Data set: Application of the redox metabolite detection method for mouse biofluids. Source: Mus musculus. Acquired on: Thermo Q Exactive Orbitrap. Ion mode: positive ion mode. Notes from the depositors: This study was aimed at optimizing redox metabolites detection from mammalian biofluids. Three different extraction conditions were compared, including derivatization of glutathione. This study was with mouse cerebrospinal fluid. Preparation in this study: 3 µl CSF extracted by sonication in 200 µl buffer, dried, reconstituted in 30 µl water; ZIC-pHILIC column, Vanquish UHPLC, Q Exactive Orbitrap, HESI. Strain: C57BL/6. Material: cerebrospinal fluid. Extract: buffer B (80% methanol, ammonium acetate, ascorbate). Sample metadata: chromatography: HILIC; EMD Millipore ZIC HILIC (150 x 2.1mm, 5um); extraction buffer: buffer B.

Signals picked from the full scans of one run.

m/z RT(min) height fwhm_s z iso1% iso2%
221.074 0.14 2.4e4 11 - - -
118.086 0.14 2.4e4 35 - - -
477.325 0.17 2.9e4 9 - - -
410.186 0.17 2.8e4 36 - - -
934.872 0.17 2.4e4 21 - - -
616.476 0.17 1.9e4 9 - - -
629.553 0.17 1.9e4 9 - - -
411.178 0.19 2.9e4 8 - - -
139.018 0.19 2.9e4 15 - - -
654.565 0.19 2.8e4 15 - - -
517.388 0.19 2.5e4 14 - - -
116.070 0.22 2.5e4 17 - - -
227.200 0.22 1.9e4 17 - - -
121.086 0.27 1.9e4 15 - - -
207.017 0.27 1.8e4 14 - - -
116.016 0.29 2.4e4 24 - - -
520.485 0.29 2.0e4 11 - - -
193.002 0.32 3.0e4 23 - - -
464.143 0.32 3.0e4 48 - - -
88.112 0.32 2.8e4 35 - - -
284.206 0.32 2.7e4 26 - - -
839.785 0.32 2.4e4 12 - - -
126.091 0.34 2.4e4 30 - - -
793.709 0.37 2.0e4 17 - - -
682.596 0.39 3.3e4 121 - - -
150.112 0.39 2.6e4 35 - - -
535.265 0.39 2.4e4 14 - - -
251.070 0.39 2.1e4 15 - - -
74.105 0.42 4.5e4 32 - - -
853.800 0.42 3.2e4 29 - - -
285.200 0.42 2.2e4 15 - - -
151.011 0.44 2.7e4 26 - - -
205.137 0.44 2.7e4 20 - - -
203.143 0.44 2.7e4 38 - - -
600.466 0.44 1.9e4 14 - - -
159.100 0.47 2.5e4 17 - - -
213.185 0.47 1.9e4 14 - - -
835.755 0.49 3.5e4 115 - - -
91.054 0.49 2.4e4 48 - - -
304.899 0.52 2.3e4 8 - - -
193.122 0.54 3.6e4 116 - - -
118.065 0.54 2.4e4 18 - - -
256.175 0.54 2.4e4 9 - - -
84.044 0.54 2.0e4 17 - - -
616.477 0.57 3.1e4 101 - - -
489.303 0.57 3.0e4 20 - - -
154.086 0.57 2.5e4 26 - - -
471.104 0.57 2.5e4 14 - - -
540.446 0.57 2.3e4 17 - - -
198.001 0.57 2.3e4 12 - - -
741.678 0.57 2.2e4 17 - - -
129.066 0.57 2.1e4 18 - - -
818.720 0.57 2.0e4 17 - - -
138.091 0.59 2.7e4 86 - - -
252.159 0.59 2.0e4 21 - - -
417.039 0.62 2.8e4 18 - - -
164.136 0.62 2.7e4 53 - - -
181.122 0.62 2.6e4 20 - - -
221.138 0.62 2.5e4 27 - - -
168.138 0.62 2.2e4 29 - - -
444.308 0.64 2.9e4 27 - - -
332.998 0.64 2.3e4 41 - - -
212.164 0.64 1.9e4 14 - - -
220.199 0.64 1.9e4 47 - - -
334.338 0.67 3.7e4 23 - - -
926.811 0.67 2.9e4 30 - - -
472.363 0.67 1.9e4 12 - - -
294.263 0.67 1.7e4 9 - - -
74.113 0.69 7.9e4 44 - - -
580.322 0.69 5.5e4 30 - - -
496.420 0.69 3.3e4 69 - - -
280.162 0.69 3.0e4 42 - - -
337.295 0.69 2.8e4 95 - - -
892.828 0.69 2.7e4 35 - - -
466.409 0.69 2.6e4 24 - - -
686.200 0.69 2.4e4 27 - - -
112.076 0.69 2.3e4 23 - - -
958.876 0.69 2.3e4 21 - - -
285.200 0.69 1.9e4 11 - - -
574.494 0.72 2.8e4 29 - - -
439.381 0.72 2.4e4 14 - - -
934.872 0.72 2.4e4 60 - - -
180.110 0.72 2.0e4 17 - - -
434.310 0.72 1.9e4 9 - - -
880.826 0.74 3.5e4 42 - - -
239.128 0.74 2.1e4 35 - - -
229.086 0.74 1.9e4 24 - - -
217.107 0.77 3.0e4 84 - - -
120.044 0.77 2.6e4 24 - - -
247.226 0.77 2.5e4 39 - - -
629.553 0.77 2.4e4 14 - - -
195.138 0.77 2.4e4 12 - - -
136.076 0.77 2.1e4 8 - - -
196.126 0.77 2.1e4 20 - - -
74.079 0.79 7.3e4 72 - - -
685.614 0.82 3.1e4 84 - - -
120.089 0.82 2.1e4 14 - - -
710.627 0.85 2.9e4 50 - - -
142.086 0.85 2.8e4 23 - - -
183.138 0.85 2.5e4 30 - - -
314.146 0.85 2.2e4 23 - - -
205.137 0.87 3.6e4 77 - - -
811.755 0.90 3.0e4 104 - - -
780.705 0.90 2.8e4 104 - - -
411.178 0.90 2.3e4 18 - - -
284.206 0.90 2.0e4 12 - - -
752.513 0.90 1.9e4 12 - - -
422.337 0.92 3.1e4 109 - - -
489.303 0.92 2.7e4 12 - - -
769.708 0.92 2.7e4 91 - - -
404.235 0.92 1.9e4 33 - - -
510.311 0.95 2.9e4 74 - - -
332.005 0.95 2.7e4 15 - - -
448.349 0.95 2.2e4 18 - - -
445.119 0.95 2.1e4 11 - - -
767.693 0.97 1.9e4 17 - - -
130.154 0.97 1.9e4 11 - - -
252.188 0.97 1.8e4 15 - - -
138.055 1.00 2.5e4 29 - - -
847.755 1.00 2.3e4 15 - - -
278.247 1.00 2.3e4 18 - - -
164.067 1.02 2.9e4 83 - - -
181.122 1.02 2.3e4 23 - - -
74.102 1.02 2.1e4 26 - - -
213.185 1.02 2.0e4 9 - - -
154.086 1.02 1.8e4 9 - - -
127.112 1.05 3.1e4 68 - - -
127.086 1.05 2.2e4 11 - - -
550.217 1.05 2.1e4 11 - - -
291.252 1.07 3.0e4 75 - - -
252.159 1.07 1.8e4 20 - - -
175.112 1.10 2.3e4 69 - - -
278.268 1.10 1.8e4 36 - - -
183.101 1.12 2.4e4 53 - - -
76.103 1.12 2.1e4 9 - - -
362.209 1.15 2.3e4 12 - - -
168.138 1.15 2.2e4 24 - - -
251.070 1.15 2.0e4 33 - - -
199.133 1.15 1.8e4 12 - - -
74.103 1.17 2.8e4 18 - - -
284.294 1.17 2.2e4 11 - - -
89.071 1.17 1.8e4 15 - - -
157.170 1.20 3.8e4 113 - - -
322.909 1.20 3.5e4 112 - - -
150.112 1.20 3.3e4 89 - - -
354.123 1.20 3.2e4 69 - - -
355.284 1.20 3.2e4 107 - - -
621.438 1.20 3.2e4 54 - - -
142.086 1.20 2.7e4 27 - - -
212.164 1.20 2.1e4 24 - - -
466.409 1.20 1.9e4 11 - - -
540.446 1.20 1.9e4 12 - - -
137.025 1.20 1.8e4 17 - - -
164.107 1.20 1.8e4 12 - - -
118.122 1.20 1.5e4 11 - - -
853.801 1.22 3.4e4 53 - - -
657.584 1.22 2.5e4 80 - - -
752.513 1.22 2.0e4 8 - - -
129.091 1.22 1.5e4 8 - - -
279.179 1.25 2.1e4 15 - - -
196.126 1.27 2.3e4 11 - - -
230.175 1.27 2.0e4 17 - - -
116.071 1.27 2.0e4 21 - - -
136.112 1.27 1.9e4 11 - - -
285.200 1.30 2.0e4 33 - - -
333.299 1.32 2.9e4 41 - - -
629.552 1.32 2.6e4 33 - - -
337.143 1.32 2.4e4 74 - - -
229.086 1.32 2.3e4 45 - - -
87.044 1.32 2.2e4 38 - - -
128.071 1.32 2.2e4 21 - - -
339.263 1.35 6.1e4 122 - - -
275.257 1.35 3.0e4 45 - - -
329.159 1.35 2.1e4 14 - - -
154.086 1.35 1.9e4 8 - - -
76.103 1.35 1.9e4 11 - - -
908.857 1.35 1.9e4 12 - - -
74.090 1.35 1.9e4 24 - - -
339.311 1.37 7.3e4 72 - - -
278.247 1.37 2.1e4 15 - - -
600.466 1.37 1.9e4 20 - - -
272.258 1.37 1.6e4 14 - - -
133.101 1.40 1.9e4 27 - - -
197.153 1.42 2.4e4 47 - - -
193.159 1.42 2.1e4 24 - - -
741.677 1.42 1.7e4 11 - - -
126.055 1.45 3.3e4 51 - - -
866.811 1.45 2.8e4 109 - - -
752.513 1.45 2.3e4 15 - - -
448.350 1.45 2.1e4 14 - - -
198.112 1.45 2.0e4 23 - - -
459.415 1.45 2.0e4 20 - - -
473.343 1.45 1.9e4 29 - - -
317.149 1.47 2.8e4 39 - - -
118.065 1.47 2.5e4 20 - - -
157.122 1.47 2.3e4 20 - - -
305.171 1.47 2.3e4 12 - - -
713.646 1.47 2.0e4 32 - - -
160.181 1.47 2.0e4 8 - - -
480.234 1.47 2.0e4 18 - - -
